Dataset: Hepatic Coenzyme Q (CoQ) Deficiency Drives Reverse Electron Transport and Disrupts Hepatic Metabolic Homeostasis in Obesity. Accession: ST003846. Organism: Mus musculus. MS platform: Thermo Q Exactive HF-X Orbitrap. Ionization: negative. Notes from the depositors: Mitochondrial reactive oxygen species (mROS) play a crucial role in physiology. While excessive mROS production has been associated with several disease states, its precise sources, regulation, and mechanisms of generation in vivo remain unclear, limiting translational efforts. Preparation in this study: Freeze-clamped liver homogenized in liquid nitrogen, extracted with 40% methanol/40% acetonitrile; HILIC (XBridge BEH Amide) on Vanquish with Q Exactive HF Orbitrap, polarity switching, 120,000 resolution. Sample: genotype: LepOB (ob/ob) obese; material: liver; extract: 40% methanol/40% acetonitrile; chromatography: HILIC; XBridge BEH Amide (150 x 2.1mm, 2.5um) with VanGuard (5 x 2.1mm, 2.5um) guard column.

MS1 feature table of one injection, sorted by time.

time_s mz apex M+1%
223 283.029 2.5e4 -
224 185.043 3.9e4 -
224 221.105 1.7e4 -
227 173.958 9.7e4 -
227 181.917 6.3e4 -
227 254.961 3.9e4 -
227 285.086 3.7e4 -
227 302.055 2.8e4 -
227 256.809 2.2e4 -
227 438.946 1.7e4 -
228 76.970 1.3e5 -
228 381.009 1.2e5 -
228 234.976 1.1e5 -
228 387.026 4.5e4 -
228 141.047 4.1e4 -
228 240.964 3.9e4 -
228 216.924 3.0e4 -
228 414.985 2.4e4 -
228 248.847 2.2e4 -
228 450.980 1.6e4 -
228 469.030 1.6e4 -
230 362.960 3.6e4 -
230 139.916 2.2e4 -
231 116.918 4.9e4 -
233 147.045 3.5e4 -
233 192.879 2.2e4 -
234 246.075 1.9e5 16
234 140.987 4.5e4 -
234 204.064 3.1e4 -
234 330.663 2.8e4 -
234 84.009 2.3e4 -
234 322.061 2.2e4 -
234 382.013 2.0e4 -
234 218.922 1.8e4 -
234 328.078 1.6e4 -
235 114.921 1.6e5 -
235 305.023 1.3e5 -
235 114.920 1.1e5 -
235 143.021 1.0e5 -
235 338.999 9.8e4 -
235 322.967 7.2e4 -
235 328.984 7.0e4 -
235 263.013 6.9e4 -
235 345.016 6.1e4 -
235 180.942 5.4e4 -
235 404.970 5.3e4 -
235 421.002 5.2e4 -
235 141.048 5.2e4 -
235 199.038 5.1e4 -
235 159.887 4.9e4 -
235 368.977 4.2e4 -
235 201.855 3.3e4 -
235 444.963 2.8e4 -
235 132.896 2.7e4 -
235 332.660 2.7e4 -
235 568.976 2.6e4 -
235 280.820 2.3e4 -
235 336.964 2.3e4 -
235 416.976 2.2e4 -
235 268.851 2.0e4 -
235 254.811 2.0e4 -
235 217.062 1.9e4 -
235 427.019 1.9e4 -
235 222.030 1.8e4 -
235 94.975 1.8e4 -
235 496.988 1.8e4 -
235 278.712 1.7e4 -
236 101.061 2.0e5 -
236 155.010 3.0e4 -
236 153.031 2.1e4 -
236 334.658 1.7e4 -
238 149.046 4.5e4 -
238 111.020 4.0e4 -
238 195.045 3.7e4 -
238 142.012 1.9e4 -
238 180.813 1.7e4 -
240 282.084 2.6e4 -
241 114.934 2.3e4 -
241 157.916 1.5e4 -
243 160.062 9.4e4 -
243 152.996 5.7e4 -
243 137.918 5.7e4 -
243 232.925 5.2e4 -
243 232.979 5.1e4 -
243 174.955 5.0e4 -
243 115.004 3.2e4 -
243 132.896 3.2e4 -
243 164.058 1.7e4 -
244 114.902 6.2e4 -
244 182.922 5.3e4 -
244 155.947 2.6e4 -
244 161.885 1.6e4 -
244 134.779 1.5e4 -
244 131.085 1.5e4 -
245 76.970 1.6e5 -
245 180.924 1.5e5 -
245 121.030 1.5e5 10
245 137.036 8.0e4 -
245 170.080 6.4e4 -
245 288.077 5.2e4 -
245 141.048 4.7e4 -
245 283.164 3.9e4 -
245 294.094 3.8e4 -
245 252.083 3.7e4 -
245 132.841 2.9e4 -
245 370.080 2.8e4 -
245 214.070 2.6e4 -
245 184.919 2.5e4 -
245 203.853 2.4e4 -
245 328.069 2.1e4 -
245 216.946 2.0e4 -
245 318.055 1.8e4 -
245 134.951 1.7e4 -
245 132.952 1.5e4 -
245 226.075 1.5e4 -
247 179.038 5.1e4 -
247 251.838 3.9e4 -
247 410.987 3.4e4 -
247 188.046 2.7e4 -
247 100.905 1.7e4 -
248 103.957 1.6e5 -
248 178.944 1.6e5 -
248 179.919 1.5e5 -
248 116.035 1.4e5 -
248 181.917 6.3e4 -
248 137.927 1.7e4 -
248 276.714 1.5e4 -
249 180.943 5.2e4 -
249 173.009 5.0e4 -
249 157.012 4.7e4 -
249 236.953 3.8e4 -
249 134.837 2.7e4 -
249 258.987 2.1e4 -
249 215.104 1.9e4 -
250 159.030 1.7e4 -
252 138.023 9.8e4 -
252 144.030 1.8e4 -
254 246.981 1.6e5 -
254 176.984 1.1e5 -
254 98.972 8.4e4 -
254 182.922 4.8e4 -
254 198.966 1.5e4 -
255 286.974 8.5e4 -
255 428.932 2.6e4 -
255 183.025 2.0e4 -
255 220.945 1.7e4 -
256 270.943 1.5e5 -
256 280.957 6.7e4 -
256 352.946 6.0e4 -
256 240.964 5.3e4 -
256 346.929 5.1e4 -
256 163.025 4.3e4 -
256 185.013 4.1e4 -
256 304.918 4.0e4 -
256 198.954 3.8e4 -
256 386.921 3.1e4 -
256 370.890 2.7e4 -
256 452.893 2.5e4 -
256 211.002 2.3e4 -
256 434.949 2.1e4 -
256 410.882 1.6e4 -
258 162.960 1.4e5 -
258 132.982 1.3e5 -
258 114.902 9.9e4 -
258 100.986 9.4e4 -
258 310.935 9.2e4 -
258 142.996 5.6e4 -
258 376.907 4.7e4 -
258 144.976 3.8e4 -
258 116.900 3.7e4 -
258 264.926 3.3e4 -
258 416.899 2.6e4 -
258 116.899 2.6e4 -
259 188.939 1.6e5 -
259 228.932 1.4e5 -
259 217.083 1.0e5 -
259 90.971 6.8e4 -
259 294.904 6.7e4 -
259 150.017 6.3e4 -
259 334.896 3.6e4 -
259 400.868 2.4e4 -
259 320.062 1.9e4 -
260 191.020 1.1e5 -
260 196.994 1.1e5 -
260 173.958 8.8e4 -
260 203.834 8.6e4 -
260 205.833 7.8e4 -
260 95.980 6.8e4 -
260 232.925 6.6e4 -
260 206.031 5.0e4 -
260 195.906 4.5e4 -
260 116.035 4.3e4 -
260 182.989 3.9e4 -
260 134.973 3.1e4 -
260 98.025 2.9e4 -
260 207.830 2.2e4 -
260 192.912 2.1e4 -
260 206.950 2.0e4 -
262 105.019 1.6e5 -
262 269.964 1.1e5 -
262 246.003 8.1e4 15
262 204.088 7.2e4 -
262 311.975 6.6e4 -
262 143.916 5.9e4 -
262 149.046 5.5e4 -
262 155.046 4.6e4 -
262 215.129 2.9e4 -
262 328.006 2.7e4 -
262 177.041 2.1e4 -
262 173.057 2.1e4 -
262 113.025 2.0e4 -
262 301.072 1.8e4 -
263 124.032 1.8e5 -
263 261.029 1.6e5 -
263 139.051 1.4e5 -
263 340.020 8.4e4 -
263 376.968 7.0e4 -
263 375.950 5.6e4 -
263 208.985 5.4e4 -
263 207.990 4.2e4 -
263 345.097 3.2e4 -
263 212.835 2.1e4 -
264 121.030 1.7e5 -
264 310.997 1.5e5 -
264 316.034 1.5e5 -
264 252.066 1.3e5 -
264 564.997 1.2e5 -
264 82.030 1.0e5 -
264 105.955 7.7e4 -
264 457.993 7.0e4 -
264 106.981 5.9e4 -
264 165.019 4.4e4 -
264 74.033 3.7e4 -
264 711.995 3.6e4 -
264 379.941 2.8e4 -
264 837.011 2.7e4 -
264 545.010 2.6e4 -
264 270.850 2.2e4 -
264 336.776 1.8e4 -
264 158.993 1.7e4 -
264 451.976 1.6e4 -
266 123.983 2.0e5 -
266 123.957 1.0e5 -
266 668.030 6.2e4 -
266 793.047 5.7e4 -
266 180.943 4.1e4 -
266 815.028 3.3e4 -
267 771.065 6.3e4 -
267 123.667 3.8e4 -
267 501.047 3.7e4 -
267 124.350 3.4e4 -
267 124.029 3.0e4 -
267 250.022 2.9e4 -
267 896.080 2.9e4 -
267 918.061 2.4e4 -
268 499.051 1.9e5 -
268 521.033 1.8e5 -
268 646.048 8.8e4 -
268 124.069 5.2e4 -
268 749.083 5.0e4 -
268 124.023 4.5e4 -
268 182.921 3.6e4 -
268 523.029 3.3e4 -
268 123.955 3.2e4 -
268 123.991 3.0e4 -
268 272.003 2.8e4 -
268 134.894 2.7e4 -
268 874.098 2.1e4 -
268 374.037 1.9e4 -
269 124.084 1.5e5 -
269 624.066 6.5e4 -
269 223.933 3.1e4 -
270 124.083 1.6e5 -
270 312.087 1.5e5 -
270 124.057 9.4e4 -
270 135.093 5.7e4 -
270 207.014 5.3e4 -
270 273.886 4.0e4 -
270 638.112 3.9e4 -
270 347.113 3.7e4 -
270 114.936 3.2e4 -
270 99.926 3.2e4 -
270 513.097 3.1e4 -
270 148.907 2.9e4 -
270 125.072 2.8e4 -
270 119.062 2.8e4 -
270 491.116 2.6e4 -
270 267.091 2.6e4 -
270 616.130 2.4e4 -
270 660.094 2.4e4 -
270 127.051 1.9e4 -
270 130.060 1.7e4 -
270 132.952 1.7e4 -
270 80.957 1.5e4 -
272 115.077 7.9e4 -
272 238.877 4.5e4 -
272 123.986 4.1e4 -
272 145.062 3.2e4 -
272 763.129 3.1e4 -
272 102.056 2.7e4 -
272 241.086 2.6e4 -
272 226.801 2.3e4 -
272 169.062 2.1e4 -
272 272.003 2.0e4 -
272 222.098 1.8e4 -
272 214.833 1.7e4 -
272 150.112 1.6e4 -
272 317.038 1.6e4 -
273 277.084 4.7e4 -
273 165.041 4.2e4 -
274 196.073 1.1e5 -
274 212.090 1.0e5 -
274 124.058 7.2e4 -
274 535.079 3.6e4 -
274 334.069 3.4e4 -
274 187.098 3.3e4 -
274 123.946 2.7e4 -
274 120.017 2.5e4 -
274 366.134 1.7e4 -
274 304.034 1.6e4 -
275 121.030 1.9e5 -
275 149.945 1.7e5 -
275 82.030 1.3e5 -
275 236.879 5.8e4 -
275 146.908 4.9e4 -
275 181.917 4.4e4 -
275 147.093 3.7e4 -
275 156.001 3.5e4 -
275 128.072 2.6e4 -
275 99.972 1.9e4 -
275 139.915 1.7e4 -
275 159.887 1.7e4 -
275 240.876 1.6e4 -
276 95.980 5.8e4 -
276 96.977 3.5e4 -
276 246.981 3.1e4 -
276 141.109 3.0e4 -
276 226.012 2.3e4 -
276 132.982 2.2e4 -
276 111.020 2.2e4 -
276 212.075 2.0e4 -
276 263.012 1.9e4 -
276 254.961 1.8e4 -
276 241.977 1.6e4 -
276 215.015 1.5e4 -
278 173.958 6.8e4 -
278 287.052 4.9e4 -
278 393.000 4.6e4 -
278 236.916 2.4e4 -
278 174.955 2.3e4 -
279 328.006 3.5e4 -
279 96.970 1.6e4 -
280 121.030 1.7e5 -
280 105.955 9.7e4 -
280 376.968 5.6e4 -
280 181.010 5.3e4 -
280 269.964 3.7e4 -
280 178.979 2.5e4 -
280 155.033 2.0e4 -
280 166.984 1.8e4 -
280 206.942 1.6e4 -
280 168.030 1.5e4 -
282 173.958 9.4e4 -
282 208.935 5.3e4 -
282 311.975 4.8e4 -
282 182.922 4.6e4 -
282 180.943 3.9e4 -
282 523.965 3.1e4 -
282 81.046 2.2e4 -
282 179.056 1.7e4 -
283 208.985 1.0e5 -
283 142.999 4.2e4 -
283 140.987 2.4e4 -
283 351.968 1.9e4 -
285 112.988 1.6e4 -
286 124.032 1.7e5 -
286 232.979 5.3e4 -
286 141.047 4.5e4 -
287 288.014 1.2e5 -
287 196.994 1.1e5 -
287 221.906 7.2e4 -
287 132.020 4.5e4 -
287 181.966 4.3e4 -
287 475.002 3.0e4 -
287 539.996 2.9e4 -
287 452.020 2.3e4 -
287 155.947 2.2e4 -
287 452.954 1.8e4 -
287 517.013 1.7e4 -
287 248.847 1.6e4 -
289 460.142 4.5e4 -
289 127.001 3.7e4 -
289 196.902 2.2e4 -
289 410.009 1.9e4 -
289 221.984 1.7e4 -
289 158.127 1.7e4 -
289 264.160 1.5e4 -
290 232.925 6.8e4 -
290 175.953 2.4e4 -
290 210.932 2.4e4 -
